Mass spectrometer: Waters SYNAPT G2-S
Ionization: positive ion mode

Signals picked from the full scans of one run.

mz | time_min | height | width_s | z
513.074 | 5.56 | 1.4e2 | 14 | -
218.919 | 5.56 | 4.4e2 | 7 | -
236.927 | 5.56 | 2.8e2 | 21 | -
491.014 | 5.56 | 1.2e2 | 6 | -
398.483 | 5.58 | 2.9e2 | 8 | -
200.136 | 5.58 | 1.5e2 | 7 | -
191.136 | 5.58 | 1.3e2 | 5 | -
591.030 | 5.59 | 3.7e2 | 13 | -
201.878 | 5.59 | 3.6e2 | 4 | -
382.009 | 5.59 | 1.7e2 | 11 | -
71.926 | 5.59 | 1.7e2 | 23 | -
476.995 | 5.60 | 5.2e2 | 9 | -
171.141 | 5.60 | 4.6e2 | 3 | -
144.074 | 5.60 | 3.4e2 | 19 | -
429.020 | 5.60 | 2.2e2 | 9 | -
743.042 | 5.60 | 1.1e2 | 7 | -
624.607 | 5.61 | 3.1e2 | 6 | -
225.098 | 5.61 | 1.6e2 | 7 | -
373.523 | 5.63 | 3.0e2 | 13 | -
219.044 | 5.63 | 2.6e2 | 12 | -
159.093 | 5.63 | 2.2e2 | 11 | -
117.955 | 5.63 | 1.6e2 | 24 | -
97.025 | 5.63 | 1.4e2 | 16 | -
364.041 | 5.66 | 7.9e2 | 9 | -
230.880 | 5.66 | 5.1e2 | 19 | -
395.661 | 5.66 | 3.3e2 | 8 | -
345.567 | 5.66 | 2.7e2 | 21 | -
122.056 | 5.66 | 2.4e2 | 9 | -
262.846 | 5.66 | 2.1e2 | 24 | -
301.060 | 5.66 | 2.0e2 | 26 | -
597.654 | 5.69 | 3.2e2 | 7 | -
114.087 | 5.69 | 2.5e2 | 18 | -
229.132 | 5.69 | 1.4e2 | 10 | -
102.009 | 5.70 | 4.5e2 | 33 | -
275.877 | 5.70 | 1.9e2 | 17 | -
187.916 | 5.70 | 1.6e2 | 21 | -
187.118 | 5.70 | 1.5e2 | 9 | -
305.149 | 5.70 | 1.2e2 | 5 | -
341.080 | 5.72 | 5.2e2 | 9 | -
183.105 | 5.72 | 3.1e2 | 10 | -
370.025 | 5.72 | 2.6e2 | 5 | -
116.970 | 5.72 | 2.2e2 | 8 | -
196.905 | 5.72 | 2.0e2 | 9 | -
184.917 | 5.72 | 1.7e2 | 9 | -
110.956 | 5.72 | 1.6e2 | 17 | -
156.036 | 5.72 | 1.3e2 | 18 | -
188.929 | 5.72 | 8.3e1 | 8 | -
283.162 | 5.73 | 3.3e2 | 10 | -
364.541 | 5.73 | 3.1e2 | 15 | -
330.048 | 5.73 | 2.7e2 | 9 | -
186.949 | 5.73 | 1.7e2 | 15 | -
225.101 | 5.73 | 1.5e2 | 26 | -
149.901 | 5.73 | 1.5e2 | 8 | -
197.896 | 5.73 | 1.1e2 | 12 | -
145.029 | 5.75 | 2.9e2 | 12 | -
114.966 | 5.75 | 2.4e2 | 24 | -
305.142 | 5.75 | 2.3e2 | 12 | -
199.173 | 5.75 | 2.2e2 | 25 | -
223.899 | 5.75 | 1.9e2 | 12 | -
616.621 | 5.75 | 1.8e2 | 30 | -
128.966 | 5.75 | 1.5e2 | 14 | -
741.021 | 5.75 | 1.3e2 | 15 | -
181.977 | 5.78 | 2.4e2 | 9 | -
114.962 | 5.78 | 1.7e2 | 6 | -
192.933 | 5.78 | 1.5e2 | 10 | -
394.994 | 5.78 | 1.4e2 | 7 | -
512.071 | 5.80 | 5.6e2 | 25 | 1
138.966 | 5.80 | 2.3e2 | 39 | -
138.986 | 5.80 | 1.3e2 | 11 | -
714.581 | 5.80 | 1.2e2 | 17 | -
124.951 | 5.80 | 1.2e2 | 12 | -
742.047 | 5.82 | 3.3e2 | 17 | -
690.116 | 5.82 | 3.3e2 | 10 | -
125.981 | 5.82 | 2.9e2 | 23 | -
143.954 | 5.82 | 2.4e2 | 6 | -
201.102 | 5.82 | 1.9e2 | 14 | -
624.105 | 5.83 | 7.3e2 | 5 | -
372.027 | 5.83 | 5.7e2 | 11 | -
372.524 | 5.83 | 5.3e2 | 33 | 1
241.876 | 5.83 | 3.6e2 | 12 | -
726.065 | 5.83 | 2.8e2 | 12 | 1
171.144 | 5.83 | 1.9e2 | 12 | -
166.952 | 5.83 | 1.9e2 | 12 | -
413.250 | 5.83 | 1.4e2 | 16 | -
160.054 | 5.83 | 1.4e2 | 12 | -
131.924 | 5.83 | 1.4e2 | 18 | -
182.955 | 5.85 | 4.3e2 | 6 | -
137.059 | 5.85 | 3.9e2 | 22 | -
92.964 | 5.85 | 1.9e2 | 6 | -
219.045 | 5.85 | 1.8e2 | 25 | -
363.059 | 5.85 | 1.7e2 | 22 | -
262.844 | 5.85 | 1.5e2 | 10 | -
102.950 | 5.85 | 1.4e2 | 10 | -
219.889 | 5.85 | 1.2e2 | 11 | -
117.930 | 5.89 | 6.7e2 | 90 | -
372.023 | 5.89 | 5.5e2 | 16 | -
790.310 | 5.89 | 3.4e2 | 10 | -
588.982 | 5.89 | 2.7e2 | 18 | -
742.038 | 5.91 | 3.9e2 | 24 | -
210.925 | 5.91 | 1.6e2 | 9 | -
459.990 | 5.93 | 2.7e2 | 24 | -
236.927 | 5.93 | 2.4e2 | 11 | -
193.898 | 5.93 | 2.1e2 | 10 | -
395.658 | 5.93 | 1.8e2 | 22 | -
391.502 | 5.93 | 1.7e2 | 9 | -
597.655 | 5.93 | 1.4e2 | 11 | -
591.022 | 5.95 | 4.8e2 | 14 | -
98.981 | 5.95 | 2.2e2 | 19 | -
481.933 | 5.95 | 2.1e2 | 13 | -
95.969 | 5.97 | 1.6e2 | 17 | -
93.971 | 5.97 | 9.7e1 | 14 | -
187.917 | 5.97 | 9.2e1 | 9 | -
218.917 | 5.99 | 3.4e2 | 11 | -
94.962 | 5.99 | 2.8e2 | 69 | -
399.481 | 5.99 | 2.1e2 | 37 | -
191.925 | 5.99 | 2.1e2 | 20 | -
140.955 | 5.99 | 1.5e2 | 8 | -
710.122 | 5.99 | 1.4e2 | 6 | -
231.108 | 6.01 | 3.5e2 | 15 | -
247.881 | 6.01 | 3.1e2 | 18 | -
397.477 | 6.03 | 5.8e2 | 8 | -
370.023 | 6.03 | 3.6e2 | 16 | -
307.847 | 6.03 | 2.5e2 | 22 | -
169.900 | 6.03 | 2.3e2 | 41 | -
152.050 | 6.03 | 2.0e2 | 17 | -
161.089 | 6.03 | 1.1e2 | 25 | -
327.187 | 6.05 | 4.2e2 | 15 | -
236.930 | 6.05 | 3.7e2 | 13 | -
624.606 | 6.10 | 4.8e2 | 29 | -
393.986 | 6.10 | 3.5e2 | 59 | -
588.979 | 6.10 | 2.4e2 | 35 | -
383.012 | 6.10 | 2.4e2 | 10 | -
492.966 | 6.10 | 2.3e2 | 22 | -
355.554 | 6.10 | 2.0e2 | 8 | -
110.956 | 6.10 | 1.9e2 | 9 | -
219.888 | 6.10 | 1.8e2 | 34 | -
100.953 | 6.13 | 5.1e2 | 23 | -
587.976 | 6.13 | 3.5e2 | 31 | -
398.479 | 6.13 | 3.1e2 | 37 | -
217.849 | 6.13 | 2.7e2 | 41 | -
727.068 | 6.13 | 1.2e2 | 16 | -
115.959 | 6.15 | 3.9e2 | 57 | -
477.001 | 6.15 | 3.3e2 | 21 | -
182.951 | 6.15 | 2.8e2 | 12 | -
365.141 | 6.15 | 2.1e2 | 14 | -
223.897 | 6.15 | 1.7e2 | 36 | -
280.085 | 6.17 | 5.8e2 | 47 | -
182.954 | 6.17 | 3.1e2 | 15 | -
714.577 | 6.17 | 2.6e2 | 13 | -
151.916 | 6.17 | 2.1e2 | 38 | -
156.036 | 6.17 | 1.4e2 | 14 | -
390.496 | 6.20 | 7.2e2 | 8 | -
690.126 | 6.20 | 6.4e2 | 16 | 1
624.106 | 6.20 | 5.1e2 | 7 | -
116.969 | 6.20 | 3.7e2 | 12 | -
114.961 | 6.20 | 2.5e2 | 19 | -
118.081 | 6.20 | 1.8e2 | 12 | -
345.067 | 6.22 | 5.9e2 | 22 | -
141.978 | 6.22 | 4.3e2 | 13 | -
231.112 | 6.22 | 3.6e2 | 8 | -
156.955 | 6.22 | 3.0e2 | 21 | -
349.168 | 6.22 | 2.2e2 | 23 | -
413.249 | 6.22 | 1.8e2 | 15 | -
245.126 | 6.22 | 1.6e2 | 25 | -
105.029 | 6.22 | 1.4e2 | 12 | -
160.055 | 6.22 | 1.4e2 | 14 | -
188.931 | 6.22 | 1.3e2 | 7 | -
101.960 | 6.22 | 1.1e2 | 14 | -
382.511 | 6.24 | 6.3e2 | 9 | -
236.927 | 6.24 | 4.4e2 | 10 | -
268.898 | 6.24 | 2.8e2 | 42 | -
726.076 | 6.26 | 6.6e2 | 10 | -
217.096 | 6.26 | 5.7e2 | 11 | -
257.089 | 6.26 | 4.5e2 | 21 | -
398.485 | 6.26 | 3.2e2 | 20 | -
213.880 | 6.26 | 2.6e2 | 27 | -
117.955 | 6.26 | 1.9e2 | 14 | -
597.650 | 6.26 | 1.9e2 | 10 | -
229.094 | 6.26 | 1.8e2 | 25 | -
111.964 | 6.30 | 2.9e2 | 32 | -
314.027 | 6.30 | 1.8e2 | 11 | -
246.849 | 6.30 | 1.8e2 | 21 | -
743.039 | 6.30 | 1.6e2 | 39 | -
355.554 | 6.33 | 2.2e2 | 12 | -
183.104 | 6.33 | 2.1e2 | 32 | -
114.966 | 6.33 | 1.8e2 | 27 | -
397.978 | 6.36 | 7.3e2 | 42 | -
587.979 | 6.36 | 2.9e2 | 20 | -
764.027 | 6.36 | 1.5e2 | 11 | -
130.002 | 6.36 | 1.4e2 | 10 | -
341.078 | 6.38 | 5.2e2 | 88 | -
173.072 | 6.38 | 3.9e2 | 14 | -
616.625 | 6.38 | 2.2e2 | 20 | -
279.852 | 6.38 | 2.2e2 | 34 | -
262.121 | 6.38 | 1.8e2 | 12 | -
179.057 | 6.38 | 1.6e2 | 15 | -
711.108 | 6.38 | 1.4e2 | 8 | -
591.025 | 6.41 | 3.9e2 | 24 | -
71.926 | 6.41 | 1.9e2 | 23 | -
140.955 | 6.41 | 1.3e2 | 20 | -
